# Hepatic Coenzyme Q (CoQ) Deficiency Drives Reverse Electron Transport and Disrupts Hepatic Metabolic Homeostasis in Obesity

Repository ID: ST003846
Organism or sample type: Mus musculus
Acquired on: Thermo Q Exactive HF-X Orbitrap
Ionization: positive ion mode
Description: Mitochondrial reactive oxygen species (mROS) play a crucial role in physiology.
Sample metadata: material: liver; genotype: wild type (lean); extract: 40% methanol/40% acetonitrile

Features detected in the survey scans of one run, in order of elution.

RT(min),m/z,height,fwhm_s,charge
9.02,292.139,5.0e4,5,-
9.02,268.086,4.8e4,6,-
9.02,157.061,4.4e4,19,-
9.02,535.165,3.7e4,10,-
9.02,90.056,3.5e4,22,-
9.02,132.102,2.5e4,29,-
9.02,310.132,2.4e4,27,-
9.02,260.949,2.3e4,7,-
9.02,292.127,2.0e4,14,-
9.04,411.104,1.6e5,6,-
9.04,239.002,1.4e5,5,-
9.04,288.106,1.2e5,5,-
9.04,501.199,6.6e4,14,-
9.04,330.137,4.4e4,238,-
9.04,572.237,4.2e4,14,-
9.04,210.080,3.9e4,11,-
9.04,330.098,3.7e4,96,-
9.04,255.182,3.5e4,56,-
9.04,235.061,2.8e4,48,-
9.04,130.087,2.7e4,49,-
9.04,528.199,2.6e4,37,-
9.04,643.273,2.4e4,24,-
9.04,431.165,2.3e4,71,-
9.04,157.123,1.9e4,43,-
9.04,146.081,1.9e4,14,-
9.04,188.092,1.8e4,23,-
9.06,708.081,1.0e5,6,-
9.06,361.058,4.3e4,10,-
9.06,120.066,4.1e4,18,-
9.06,858.114,4.0e4,5,-
9.06,276.196,3.7e4,51,-
9.06,190.108,3.6e4,11,-
9.06,580.016,3.3e4,5,-
9.06,174.113,2.8e4,37,-
9.06,223.097,2.4e4,37,-
9.06,278.106,2.2e4,45,-
9.06,170.081,2.0e4,18,-
9.08,524.059,2.1e5,5,-
9.08,428.037,2.1e5,5,-
9.08,345.106,1.7e5,9,-
